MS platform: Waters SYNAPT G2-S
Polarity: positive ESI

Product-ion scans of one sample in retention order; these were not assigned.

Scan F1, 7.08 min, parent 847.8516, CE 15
843.8104 (32), 842.1622 (57), 840.4061 (38), 839.3104 (35), 836.7798 (55), 832.7021 (39), 827.3539 (100), 825.4260 (42), 824.7167 (40), 818.7339 (30), 816.7659 (30), 815.0220 (25), 811.6569 (35), 770.1101 (54), 754.2963 (23), 696.0027 (31), 181.1881 (35), 140.1292 (32), 84.0438 (34), 83.8957 (38), 77.9690 (25), 70.9330 (36)

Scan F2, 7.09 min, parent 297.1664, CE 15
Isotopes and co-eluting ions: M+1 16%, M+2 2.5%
297.1663 (100), 266.1909 (4), 243.0930 (4), 218.0683 (4), 199.1522 (3), 198.0400 (5), 197.0830 (4), 195.0790 (6), 194.0895 (3), 190.1183 (4), 166.0783 (3), 156.8918 (5), 156.0801 (6), 155.0849 (7), 151.0049 (4), 149.8161 (4), 149.1361 (5), 135.1149 (3), 131.0867 (5), 117.0671 (4), 103.0551 (4), 91.0530 (5)

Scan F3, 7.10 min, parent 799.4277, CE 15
795.1053 (100), 791.6055 (39), 784.4185 (89), 782.8879 (47), 780.8191 (57), 770.8615 (52), 762.7300 (54), 748.5491 (38), 747.0460 (46), 745.3737 (37), 678.0297 (57), 676.4895 (46), 675.5981 (46), 667.3217 (40), 666.3123 (38), 625.6967 (48), 608.2344 (44), 348.2098 (39), 151.0853 (39), 120.0801 (36), 84.0794 (70), 84.0435 (36)

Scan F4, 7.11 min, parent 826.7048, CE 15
825.0250 (57), 813.9566 (49), 811.4519 (58), 807.2599 (51), 770.9003 (43), 761.9084 (42), 757.0403 (100), 750.8201 (56), 737.5516 (49), 719.4656 (54), 656.9681 (61), 645.8434 (45), 622.0969 (65), 596.5106 (57), 554.3437 (44), 525.1191 (41), 512.2327 (43), 357.1709 (46), 265.1269 (42), 251.1069 (46), 228.1126 (41), 84.0456 (68)

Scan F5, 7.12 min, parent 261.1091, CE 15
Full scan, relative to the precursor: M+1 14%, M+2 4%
249.1514 (64), 233.1268 (70), 232.1272 (66), 229.0503 (52), 214.1131 (50), 210.1155 (46), 196.1254 (50), 191.0386 (41), 184.9021 (41), 181.1001 (46), 179.1436 (50), 167.0368 (41), 156.0896 (52), 152.0569 (50), 150.9146 (95), 143.0840 (48), 133.9100 (64), 131.0870 (41), 120.8471 (54), 118.9185 (41), 105.0713 (100), 103.0542 (52)

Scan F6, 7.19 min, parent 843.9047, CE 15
842.3143 (71), 828.7045 (67), 812.1990 (39), 807.0161 (61), 805.6689 (81), 805.0777 (61), 796.7328 (84), 790.5817 (81), 790.5084 (47), 777.7689 (42), 749.9216 (43), 741.7147 (33), 739.1703 (49), 732.1202 (100), 677.3215 (45), 667.8385 (41), 627.1348 (38), 590.3140 (35), 469.1104 (46), 350.0284 (37), 198.2089 (33), 120.0809 (39)

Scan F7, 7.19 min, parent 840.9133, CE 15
822.0140 (37), 820.9293 (45), 812.2501 (91), 810.6092 (58), 781.5760 (86), 768.3718 (52), 754.9014 (36), 750.5624 (100), 748.5995 (69), 741.0499 (45), 733.3334 (43), 719.4973 (37), 603.3116 (72), 598.9990 (42), 596.3130 (41), 542.8076 (35), 505.7841 (53), 384.7265 (38), 285.1798 (61), 277.1563 (38), 130.0512 (37), 116.0707 (40)

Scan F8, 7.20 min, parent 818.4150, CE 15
813.7228 (35), 811.8442 (95), 769.8304 (34), 750.0413 (61), 747.8361 (41), 747.6443 (49), 722.7078 (42), 715.3648 (36), 707.2944 (33), 673.8162 (41), 664.8016 (32), 646.0068 (39), 645.8046 (35), 640.7227 (35), 639.8091 (66), 525.2743 (42), 507.7103 (34), 378.1689 (36), 277.1572 (36), 238.1258 (44), 84.0824 (57), 82.0831 (100)

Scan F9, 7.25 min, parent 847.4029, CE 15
843.1583 (46), 841.7809 (55), 841.3505 (100), 838.4340 (49), 834.3277 (67), 832.7980 (54), 827.6958 (46), 825.9379 (46), 820.8846 (65), 820.7266 (54), 813.7748 (54), 804.6401 (54), 788.5554 (70), 787.9501 (55), 785.0474 (50), 784.7951 (70), 776.3738 (67), 772.1142 (92), 761.1059 (66), 708.1967 (51), 129.1018 (47), 120.0829 (56)

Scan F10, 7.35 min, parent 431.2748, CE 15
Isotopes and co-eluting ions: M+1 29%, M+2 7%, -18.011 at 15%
431.2719 (82), 422.1281 (55), 416.0746 (40), 405.1963 (34), 357.0095 (70), 355.2036 (39), 340.0721 (33), 316.1309 (33), 298.0332 (37), 288.1638 (37), 280.0815 (33), 259.1424 (30), 250.9028 (34), 213.1551 (61), 208.9924 (40), 189.9951 (63), 184.0798 (45), 157.0479 (49), 147.1159 (34), 140.8716 (39), 90.9767 (61), 87.1023 (100)

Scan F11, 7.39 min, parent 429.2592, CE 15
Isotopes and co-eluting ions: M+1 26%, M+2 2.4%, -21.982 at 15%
429.2586 (77), 413.3159 (49), 411.1939 (16), 376.1175 (14), 366.1326 (14), 350.3520 (100), 316.1856 (14), 303.7613 (19), 300.8094 (14), 299.1867 (29), 286.1452 (23), 259.0250 (18), 235.1027 (14), 229.1192 (21), 208.1623 (14), 199.1461 (22), 185.9444 (15), 185.1340 (22), 176.9802 (20), 171.9025 (14), 149.1335 (19), 134.0779 (20)

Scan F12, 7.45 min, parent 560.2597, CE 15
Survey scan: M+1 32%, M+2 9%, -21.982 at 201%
560.2600 (100), 542.2525 (3), 518.2281 (1), 512.8531 (1), 271.8727 (1)
